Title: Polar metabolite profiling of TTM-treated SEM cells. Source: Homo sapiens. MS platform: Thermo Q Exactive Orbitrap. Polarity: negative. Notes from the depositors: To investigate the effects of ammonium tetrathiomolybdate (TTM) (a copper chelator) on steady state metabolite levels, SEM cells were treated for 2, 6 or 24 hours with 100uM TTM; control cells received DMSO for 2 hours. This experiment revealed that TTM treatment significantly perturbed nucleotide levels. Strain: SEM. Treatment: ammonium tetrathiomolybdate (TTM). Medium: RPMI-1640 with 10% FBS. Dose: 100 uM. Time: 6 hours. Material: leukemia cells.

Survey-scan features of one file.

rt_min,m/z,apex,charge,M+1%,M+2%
3.12,243.050,1.3e6,-,-,-
3.12,151.051,1.1e6,-,-,-
3.12,216.933,6.8e5,-,-,-
3.12,185.045,6.4e5,-,-,-
3.12,179.000,6.1e5,-,-,-
3.12,319.969,5.8e5,-,-,-
3.12,551.017,5.7e5,-,-,-
3.12,224.056,5.6e5,-,-,-
3.12,285.061,5.4e5,-,-,-
3.12,364.985,5.1e5,-,-,-
3.12,345.046,3.6e5,-,-,-
3.12,269.066,3.2e5,-,-,-
3.12,169.050,2.9e5,-,-,-
3.12,743.543,2.7e5,-,-,-
3.12,301.994,2.2e5,-,-,-
3.14,275.040,2.6e6,-,-,-
3.14,648.982,6.5e5,-,-,-
3.14,282.061,5.3e5,-,-,-
3.14,283.045,4.6e5,-,-,-
3.14,203.056,3.4e5,-,-,-
3.14,174.997,2.0e5,-,-,-
3.16,165.030,5.4e5,-,-,-
3.16,301.056,4.7e5,-,-,-
3.16,274.983,3.7e5,-,-,-
3.16,183.077,3.5e5,-,-,-
3.16,177.996,3.4e5,-,-,-
3.16,221.021,3.3e5,-,-,-
3.16,165.067,2.5e5,-,-,-
3.16,74.025,2.2e5,-,-,-
3.18,124.991,2.8e6,-,-,-
3.18,333.013,2.7e6,1,23,23
3.18,327.028,1.2e6,-,-,-
3.18,161.009,4.7e5,-,-,-
3.18,367.970,3.2e5,-,-,-
3.20,365.974,3.5e6,-,-,-
3.20,135.056,2.7e6,1,16,-
3.20,381.001,2.3e6,-,-,-
3.20,147.030,1.6e6,-,-,-
3.20,454.967,8.1e5,-,-,-
3.20,135.030,6.9e5,-,-,-
3.20,347.034,5.7e5,-,-,-
3.20,381.012,5.4e5,-,-,-
3.20,143.035,4.8e5,-,-,-
3.20,247.045,4.8e5,-,-,-
3.20,276.044,3.8e5,-,-,-
3.20,139.023,3.7e5,-,-,-
3.20,258.061,3.6e5,-,-,-
3.20,151.998,3.5e5,-,-,-
3.20,289.056,3.5e5,-,-,-
3.20,552.933,3.4e5,-,-,-
3.20,412.955,3.1e5,-,-,-
3.20,245.030,3.1e5,-,-,-
3.20,117.055,2.9e5,-,-,-
3.20,212.002,2.7e5,-,-,-
3.20,109.029,2.3e5,-,-,-
3.20,97.029,2.0e5,-,-,-
3.22,212.056,7.1e5,-,-,-
3.22,159.066,4.8e5,-,-,-
3.22,170.009,3.9e5,-,-,-
3.22,404.928,3.5e5,-,-,-
3.22,157.050,3.0e5,-,-,-
3.22,199.982,3.0e5,-,-,-
3.22,315.035,2.7e5,-,-,-
3.24,184.952,7.8e5,-,-,-
3.24,548.965,4.0e5,-,-,-
3.24,101.024,3.9e5,-,-,-
3.24,71.014,3.3e5,-,-,-
3.24,256.046,3.3e5,-,-,-
3.26,153.067,2.7e6,-,-,-
3.26,123.056,2.4e6,-,-,-
3.26,144.958,8.3e5,-,-,-
3.26,89.024,7.7e5,-,-,-
3.26,526.860,7.6e5,-,-,-
3.26,99.008,5.5e5,-,-,-
3.26,886.854,5.5e5,-,-,-
3.26,107.061,4.7e5,-,-,-
3.26,99.045,4.5e5,-,-,-
3.26,73.029,3.6e5,-,-,-
3.26,169.996,3.5e5,-,-,-
3.26,400.948,3.5e5,-,-,-
3.26,214.035,3.3e5,-,-,-
3.26,166.015,2.6e5,-,-,-
3.26,137.007,2.4e5,-,-,-
3.28,121.040,2.3e6,-,-,-
3.28,169.007,5.2e5,-,-,-
3.28,210.012,3.4e5,-,-,-
3.28,75.009,3.0e5,-,-,-
3.30,876.865,1.7e6,1,41,35
3.30,109.040,9.6e5,-,-,-
3.30,85.004,4.4e5,-,-,-
3.30,84.009,4.3e5,-,-,-
3.31,128.964,2.5e6,-,-,-
3.31,448.918,1.4e6,-,-,-
3.31,125.011,4.1e5,-,-,-
3.33,106.736,1.8e6,-,-,-
3.33,127.971,1.6e6,-,-,-
3.33,184.969,9.0e5,-,-,-
3.33,380.055,8.3e5,-,-,-
3.33,186.965,8.0e5,-,-,-
3.33,263.954,5.8e5,-,-,-
3.33,217.035,5.4e5,-,-,-
3.33,140.971,5.3e5,-,-,-
3.33,165.996,4.2e5,-,-,-
3.35,184.952,1.3e6,-,-,-
3.35,166.051,1.2e6,-,-,-
3.35,111.056,9.6e5,-,-,-
3.35,116.964,7.7e5,-,-,-
3.35,185.009,7.6e5,-,-,-
3.35,125.024,5.6e5,-,-,-
3.35,94.990,4.0e5,-,-,-
3.35,94.989,3.2e5,-,-,-
3.37,106.996,1.2e6,-,-,-
3.37,231.954,1.1e6,-,-,-
3.37,152.984,1.0e6,-,-,-
3.37,83.991,8.2e5,-,-,-
3.37,126.989,8.1e5,-,-,-
3.37,133.040,6.8e5,-,-,-
3.37,111.045,4.0e5,-,-,-
3.37,97.983,3.6e5,-,-,-
3.39,185.960,2.3e6,-,-,-
3.39,384.942,2.1e6,-,-,-
3.39,200.955,2.1e6,-,-,-
3.39,113.960,1.5e6,-,-,-
3.39,152.982,1.1e6,-,-,-
3.39,295.963,8.7e5,-,-,-
3.39,127.976,7.8e5,-,-,-
3.39,184.978,7.3e5,-,-,-
3.39,291.071,7.0e5,-,-,-
3.39,109.987,6.8e5,-,-,-
3.39,111.990,5.1e5,-,-,-
3.41,139.963,1.6e6,-,-,-
3.41,269.029,6.1e5,-,-,-
3.43,261.958,2.8e6,-,-,-
3.43,141.955,1.6e6,-,-,-
3.43,431.931,1.1e6,-,-,-
3.43,258.976,4.7e5,-,-,-
3.45,844.894,1.4e6,-,-,-
3.45,155.962,1.2e6,-,-,-
3.45,105.022,1.2e6,-,-,-
3.47,144.958,1.3e6,-,-,-
3.47,230.962,1.3e6,-,-,-
3.47,175.024,1.3e6,-,-,-
3.47,520.962,1.2e6,-,-,-
3.47,293.952,8.1e5,-,-,-
3.47,95.014,5.5e5,-,-,-
3.47,80.980,5.2e5,-,-,-
3.49,212.964,3.6e6,-,-,-
3.49,92.014,1.5e6,-,-,-
3.49,291.948,9.4e5,-,-,-
3.49,124.012,8.1e5,-,-,-
3.49,213.962,8.0e5,-,-,-
3.51,91.437,8.6e5,-,-,-
3.53,302.966,1.7e6,-,-,-
3.53,618.954,1.4e6,-,-,-
3.53,84.975,1.0e6,-,-,-
3.54,137.035,1.0e6,-,-,-
3.56,383.950,2.4e6,-,-,-
3.58,184.061,2.1e6,-,-,-
3.58,416.946,1.6e6,-,-,-
3.58,190.969,1.4e6,-,-,-
3.60,156.966,1.8e6,-,-,-
3.62,155.976,3.2e6,-,-,-
3.64,108.975,1.3e6,-,-,-
3.66,140.990,1.5e6,-,-,-
3.68,257.959,3.3e6,-,-,-
3.68,217.974,1.4e6,-,-,-
3.70,258.997,2.5e6,-,-,-
3.70,126.986,1.7e6,-,-,-
3.74,302.014,1.9e6,-,-,-
3.77,205.973,2.8e6,-,-,-
3.77,229.992,2.6e6,-,-,-
3.77,154.002,2.2e6,-,-,-
3.79,139.023,2.1e6,-,-,-
3.79,181.991,1.4e6,-,-,-
3.81,159.985,2.7e6,-,-,-
3.83,258.095,2.6e6,-,-,-
3.85,94.996,3.1e6,-,-,-
3.85,141.985,2.6e6,-,-,-
3.85,261.988,2.4e6,-,-,-
3.85,178.987,2.3e6,-,-,-
3.87,394.755,2.9e6,-,-,-
3.87,198.985,2.0e6,-,-,-
3.87,219.982,1.5e6,-,-,-
3.89,176.017,2.0e6,-,-,-
3.93,184.022,3.1e6,-,-,-
3.95,154.003,2.9e6,-,-,-
3.95,82.996,2.8e6,-,-,-
3.95,212.017,2.5e6,-,-,-
3.95,189.979,2.1e6,-,-,-
3.97,228.996,3.4e6,-,-,-
3.98,138.991,3.5e6,-,-,-
4.00,138.968,2.6e6,-,-,-
4.00,218.989,2.2e6,-,-,-
4.06,197.982,3.5e6,-,-,-
4.06,241.973,1.7e6,-,-,-
4.08,194.011,2.4e6,-,-,-
4.20,176.983,2.9e6,-,-,-
4.25,173.006,3.5e6,-,-,-
4.25,178.986,3.4e6,-,-,-
4.27,233.976,3.6e6,-,-,-
